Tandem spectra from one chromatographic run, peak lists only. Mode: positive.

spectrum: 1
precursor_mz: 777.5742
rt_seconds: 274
moz: [777.5737,123.0044,237.0889,104.0654,775.5427,235.1077,689.5120,132.0672,193.0572,283.1013,323.1332,717.5222,774.5209,409.1861,311.1327,337.1724,397.1628,329.1408,197.0484,425.2060,371.1494,117.0527,774.4616,307.2443,391.2054,118.0825,363.2365,369.1829,309.1511,365.1807,223.0397,302.0542,339.1252,145.0757,448.2796,139.0363]
int: [100,18,15,14,10,9,8,7,6,6,6,6,6,5,5,5,5,5,5,5,5,5,5,4,4,4,4,4,4,4,4,4,4,4,4,4]

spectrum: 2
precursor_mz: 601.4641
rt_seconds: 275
moz: [601.4640,599.4487]
int: [100,12]

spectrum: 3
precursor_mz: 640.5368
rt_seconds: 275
moz: [473.2888,487.3055,133.0497,89.0164,505.3155,177.0615,209.0938,201.1420,474.2899,149.0627,241.0854,177.0822,441.2603,181.0923,488.3076,121.0633,459.3085,427.2772,255.1030,213.0897,210.0957,399.2838,195.0751,178.0685,413.2672,227.1041,445.2876,209.0523,506.3201,241.1228,414.2651,137.0969,237.0872,253.2677,163.0407,329.1451]
int: [100,89,74,49,47,44,43,36,35,34,31,31,29,27,26,24,18,17,15,15,13,13,13,13,13,12,12,12,11,11,11,10,10,9,9,9]

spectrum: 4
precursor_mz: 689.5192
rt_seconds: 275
moz: [689.5219,686.4394,687.4526,687.5069,687.5460,473.2885,505.3141,181.0562,255.1033,137.0233,487.3089,329.1463,123.0045,197.0496,237.0866,195.0750,369.1771,209.0534,209.0889,415.1880,339.1642,341.1442,685.4378,177.0606,381.1776,267.0951,687.3807,179.0742,357.1362,372.1541,236.0852,435.1941,153.0619,323.1331,339.1250,599.2792]
int: [100,39,12,10,9,8,7,7,6,6,6,6,5,5,5,5,5,5,4,4,4,4,4,4,4,3,3,3,3,3,3,3,3,3,3,3]

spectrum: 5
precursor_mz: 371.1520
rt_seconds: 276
moz: [371.1532,368.4153,312.3111,369.4204,313.3140,242.9907,209.0509,311.2807,369.2915,123.0416,183.0356,179.0386,139.0408,121.0620,241.1343,125.0228,165.0205,253.1225,123.0047,191.1148,105.0282,286.9890,284.9950,147.0864,186.0847]
int: [100,38,35,18,14,12,11,7,7,6,6,6,5,5,5,5,5,5,4,4,4,4,4,4,4]

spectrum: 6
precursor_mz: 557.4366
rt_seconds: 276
moz: [557.4359,555.4205,283.2457,124.0744]
int: [100,41,4,3]

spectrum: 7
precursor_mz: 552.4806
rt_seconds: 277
moz: [227.1777,228.1805,550.6290,283.2462,549.2874,274.1459]
int: [100,19,17,6,4,4]

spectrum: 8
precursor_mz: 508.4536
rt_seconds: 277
moz: [124.0493,149.0637,506.3434,121.0634,277.1273,251.1049,265.1246,88.0691,233.0912,223.0706,109.0599,89.0134,155.0393,506.4409,505.4268,305.1907,433.2478,95.0445,221.0896,237.0914,391.1992,83.0413,111.0048,167.0626,153.0594,113.0206,265.0874,227.1008,295.1370,323.1339,97.0213,307.1731,123.0046,143.0338,291.1433,189.0677]
int: [100,78,72,57,56,53,53,51,51,50,50,49,49,48,47,42,42,42,42,42,41,40,40,40,39,38,37,37,37,37,36,36,36,36,35,33]

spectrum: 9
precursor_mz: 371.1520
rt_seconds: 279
moz: [371.1536,368.4129,369.4184,123.0444,209.0532,109.0583,124.0486,237.0834,369.2827,175.0833,123.0036,295.1343,109.0228,369.1370,369.2013,321.1334,291.2032,311.1333]
int: [100,32,21,14,10,8,8,8,8,7,7,7,6,6,6,6,5,5]

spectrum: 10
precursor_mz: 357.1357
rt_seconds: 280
moz: [357.1357,355.3665,354.3642,284.2786,355.2365,209.0555,89.0164,109.0638,175.0838,163.0459,181.0532,145.0702,355.2853,249.0893,147.0842,201.0995,115.0367]
int: [100,16,15,8,5,5,5,4,4,4,4,4,3,3,3,3,3]

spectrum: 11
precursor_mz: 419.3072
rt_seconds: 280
moz: [148.9902,149.9935,167.0042]
int: [100,10,5]

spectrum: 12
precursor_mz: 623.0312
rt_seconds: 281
moz: [623.0322,540.0033,477.9854,558.0138,393.9582,455.9810,475.9865,413.9678,415.9655,541.0036,351.9473,621.4264,457.9766,331.9424,287.9275,309.9362,289.9247,291.9218]
int: [100,79,34,26,18,17,15,15,10,10,7,6,5,5,4,4,4,4]

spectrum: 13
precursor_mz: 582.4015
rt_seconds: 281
moz: [582.4030,173.1246,115.0747,237.0918,371.2439,558.0129,137.0259,580.3423,295.1345,117.0529,191.0417,580.4440,321.1478,421.2436,579.4306,321.1869,209.0510,506.3375,235.1092,111.0405,113.0191,135.0448,293.1189,579.3418,412.3369,409.2484,549.3013,253.1228]
int: [100,11,5,4,3,3,3,3,3,3,3,3,3,2,2,2,2,2,2,2,2,2,2,2,2,2,2,2]

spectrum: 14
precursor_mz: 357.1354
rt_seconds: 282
moz: [357.1380,355.2679,354.3610,123.0415,121.0264,161.0692,107.0450,87.9798,95.0417,151.0826,209.0495,133.0697,153.0564,202.1358,223.0726]
int: [100,7,5,4,4,4,3,3,3,3,3,3,3,3,3]

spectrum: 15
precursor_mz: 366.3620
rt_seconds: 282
moz: [284.2769,366.3618,285.2813]
int: [100,26,19]

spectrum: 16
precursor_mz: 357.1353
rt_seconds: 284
moz: [357.1357,153.0588,355.2716,109.0228,102.0864,103.0369,113.0210,109.0607,355.4063,123.0819]
int: [100,5,4,4,4,4,3,3,3,3]

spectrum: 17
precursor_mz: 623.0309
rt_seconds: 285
moz: [623.0316,540.0035,558.0156,477.9844,475.9897,413.9681,393.9597,455.9818,621.4304,331.9391,415.9605,351.9442,541.0034,287.9292,478.9848,457.9758,559.0287,395.9537,269.9194,353.9439,209.0529]
int: [100,95,32,29,22,16,16,11,10,10,10,9,8,7,5,5,5,5,5,4,4]

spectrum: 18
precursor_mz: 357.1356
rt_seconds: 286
moz: [357.1361,355.1396,142.9033,87.9782,123.0031,355.2680,209.0558,203.0786,149.1000,122.0640,83.0403,153.0598,97.0274,124.0479,165.0624,93.0262,113.0218,111.0052,109.0250,139.0413]
int: [100,15,14,10,7,6,6,6,6,5,5,5,5,4,4,4,4,4,4,4]

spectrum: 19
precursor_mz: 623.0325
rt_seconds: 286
moz: [623.0316,540.0028,477.9838,558.0148,393.9608,475.9848,455.9811,413.9683,541.0045,415.9622,331.9399,621.4305,351.9460,457.9791,289.9277,478.9864,373.9514,395.9554,559.0170,353.9471,292.9068]
int: [100,93,31,30,21,19,15,15,14,14,11,9,7,6,6,5,5,4,4,4,4]

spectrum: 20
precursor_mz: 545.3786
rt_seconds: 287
moz: [545.3789,97.0228,543.4658,255.1030,543.3882,193.0970,357.1392,297.1132,123.0446,279.1029,135.0446,68.9954,159.0839,237.1251,109.0613,209.0536,542.4484,297.2619,111.0417,195.0722,211.0718,187.0891,543.3221,509.3735,542.4192,283.1030,193.0542,209.0901,323.2084,271.0966,463.3379,121.0614,203.0726,491.3641,99.0016,183.0349]
int: [100,7,6,5,5,5,5,4,4,4,4,4,4,4,4,4,4,3,3,3,3,3,3,3,3,3,3,3,3,3,3,3,3,3,3,3]

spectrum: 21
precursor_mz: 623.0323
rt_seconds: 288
moz: [623.0317,540.0027,558.0131,477.9832,475.9844,455.9787,415.9621,393.9594,541.0046,413.9669,351.9495,331.9407,289.9275,478.9822,287.9297,391.9639,559.0176,269.9207,621.4192,333.9328]
int: [100,79,27,26,14,13,12,12,11,11,10,6,6,5,5,4,4,4,4,3]

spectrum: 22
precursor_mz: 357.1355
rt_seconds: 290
moz: [357.1375,355.1419,142.9047,87.9788,123.0431,275.1750,209.0587,199.1203,355.2733,354.3606,181.0938,175.0843]
int: [100,88,58,9,8,8,7,6,6,6,5,5]

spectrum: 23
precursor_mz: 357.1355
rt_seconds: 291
moz: [357.1364,142.9046,355.1383,355.2706,123.0434,123.0803,87.9769,163.0826,113.0211,119.0474,95.0409,115.0361,155.0749]
int: [100,71,66,16,13,11,9,8,7,7,7,6,6]

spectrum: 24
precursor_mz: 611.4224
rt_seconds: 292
moz: [439.1968,495.2605,551.3251,573.3083,611.4256,440.1992,496.2656,383.1306,609.3410,552.3287,574.3132,441.2035,384.1283]
int: [100,72,39,35,35,31,23,19,14,13,7,6,5]

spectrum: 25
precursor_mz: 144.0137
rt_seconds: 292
moz: [112.9902,121.9280,144.0128,111.9815,126.0015,131.9244,113.9950]
int: [100,38,24,21,15,8,5]

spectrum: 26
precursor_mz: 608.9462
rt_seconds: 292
moz: [439.1964,495.2614,551.3283,440.1985,496.2633,552.3285,383.1317,115.0731,173.1257,384.1332]
int: [100,57,32,27,15,13,12,5,5,4]

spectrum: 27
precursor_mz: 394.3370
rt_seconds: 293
moz: [394.3368,134.0608,322.2378,323.2444,324.2493,135.0642]
int: [100,14,5,5,1,1]

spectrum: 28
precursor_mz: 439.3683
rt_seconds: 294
moz: [439.3695,437.2269,357.1358,355.1382,109.0611,311.1289,295.1279,98.9413,209.0485,125.0239,97.0599,195.0744,124.9853,124.0497,143.0346,223.0752,177.1364,137.0996,265.0796,207.1512,349.1885,358.1465,111.0805,179.0370,123.0019,268.1038,135.0818,349.1494,154.0916,437.3746]
int: [100,10,6,5,4,3,3,2,2,2,2,2,2,2,2,2,2,2,2,2,2,2,2,2,1,1,1,1,1,1]

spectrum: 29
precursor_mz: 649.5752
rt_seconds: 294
moz: [649.5748,394.3377,395.3358,357.1364,115.0484,137.0263,323.1751,123.0420,646.4909,255.0981,183.0390,123.0027,237.0862,124.0482,193.0530,531.2383,118.0528,369.2913,647.3497,186.0903,293.1547,223.0713,165.0592,231.1186,326.2973,217.0976,341.1534,80.9847,313.1538,95.0044,149.0995,157.0512,341.2548,171.0844,587.4958,589.4022]
int: [100,6,3,2,2,2,2,2,2,2,2,2,2,2,2,2,1,1,1,1,1,1,1,1,1,1,1,1,1,1,1,1,1,1,1,1]

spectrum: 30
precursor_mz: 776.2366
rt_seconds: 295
moz: [355.0578,299.0458,359.0169,356.0587,223.0403,371.0905,284.9924,429.0812,357.0568,300.0464,360.0172,225.0209,167.0252,372.0906,297.0664,373.0760,430.0821,361.0150,301.0439,445.1136,285.9930,281.0340,415.0296,224.0407,149.0123,431.0792,303.0057,341.0029,239.0730,358.0561,91.0134,72.9988]
int: [100,58,48,34,32,31,27,23,17,16,15,13,11,11,10,9,9,9,8,7,7,7,6,6,5,5,5,5,5,4,4,4]

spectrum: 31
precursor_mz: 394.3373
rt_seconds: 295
moz: [394.3369,134.0613,323.2456,322.2394,335.1724,268.1648,324.2535,307.1397,135.0643,81.0244]
int: [100,20,8,7,2,2,1,1,1,1]

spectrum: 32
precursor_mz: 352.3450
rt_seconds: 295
moz: [352.3454,86.0532,235.0762,293.1204,223.0723,109.0621,123.0447,123.0046,135.0860,156.1048,139.0417,170.1241,235.1101,209.0526,243.8705,179.0766,200.2153,142.9064]
int: [100,6,4,2,1,1,1,1,1,1,1,1,1,1,1,1,1,1]

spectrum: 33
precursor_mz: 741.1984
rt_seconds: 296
moz: [299.0457,359.0164,167.0255,239.0736,300.0472,225.0196,415.0270,149.0121,355.0587,360.0177,301.0428,344.9654,281.0331,429.0803,361.0147,416.0285,284.9934,356.0598,341.0032,226.0215,72.9992,240.0749,346.9614,168.0254,345.9644,503.1050]
int: [100,49,44,26,25,22,19,14,14,14,12,12,11,10,10,8,7,6,6,5,5,5,5,5,4,4]

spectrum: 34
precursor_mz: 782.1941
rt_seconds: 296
moz: [782.1932,357.0556,355.0590,361.0145,356.0586,358.0552,299.0455,301.0447,300.0487,431.0775,359.0166,223.0398,373.0875,225.0326,360.0170,167.0250,362.0155,284.9936,359.0499,374.0867,432.0816,430.0818,371.0883,302.0424,285.9926,372.0910,286.9929,780.6475,224.0423,122.0591,227.0177,72.9982,375.0739,363.0130,226.0206,417.0253]
int: [100,56,36,32,28,28,27,24,22,18,17,17,17,16,16,15,14,14,12,12,11,11,10,10,10,10,9,8,8,7,7,7,6,6,6,5]

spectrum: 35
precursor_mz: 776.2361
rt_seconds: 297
moz: [355.0577,299.0452,359.0172,356.0588,223.0399,284.9916,371.0894,300.0470,429.0812,360.0168,357.0542,167.0259,225.0210,297.0652,373.0699,303.0052,361.0142,285.9908,301.0461,372.0896,430.0807,445.1100,91.0140,286.9914,281.0328,374.0707,224.0425,431.0807,72.9991,358.0598]
int: [100,69,54,37,33,25,25,19,18,17,17,16,14,10,10,10,8,8,8,8,7,6,6,6,5,5,5,5,4,4]

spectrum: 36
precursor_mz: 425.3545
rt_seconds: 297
moz: [155.0379,109.0244,127.0395,81.0244,85.0573,71.0367,385.1713,173.0498,123.0043,209.0517,423.2328,235.1119,156.0416,111.0407,124.0472,237.0894,383.1498]
int: [100,32,17,14,12,11,6,6,6,5,5,5,5,4,4,4,4]

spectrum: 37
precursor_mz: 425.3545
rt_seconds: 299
moz: [155.0381,109.0246,81.0235,127.0388,71.0373,85.0573,156.0413,385.1691,173.0493]
int: [100,32,22,18,14,11,9,9,4]

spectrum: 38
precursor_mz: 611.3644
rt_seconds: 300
moz: [499.2347,500.2386,443.1701,555.2997,444.1737,387.1037,556.3049,501.2430,611.3622]
int: [100,37,34,24,12,9,9,6,5]

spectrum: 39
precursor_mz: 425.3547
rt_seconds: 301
moz: [155.0383,109.0252,127.0389,81.0241,85.0564,71.0367,156.0410]
int: [100,36,34,27,20,17,8]

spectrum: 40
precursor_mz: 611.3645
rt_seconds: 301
moz: [499.2357,443.1708,500.2406,555.3041,444.1730,387.1049,556.3058,501.2377,611.3577,609.3430]
int: [100,42,38,23,13,10,10,7,6,5]

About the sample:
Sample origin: Pseudo-nitzschia multistriata
Mass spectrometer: impact HD
This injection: material: culture supernatant (exometabolome); extract: methanol; C18 solid phase extraction
Dataset: Pseudo-nitzschia multistriata
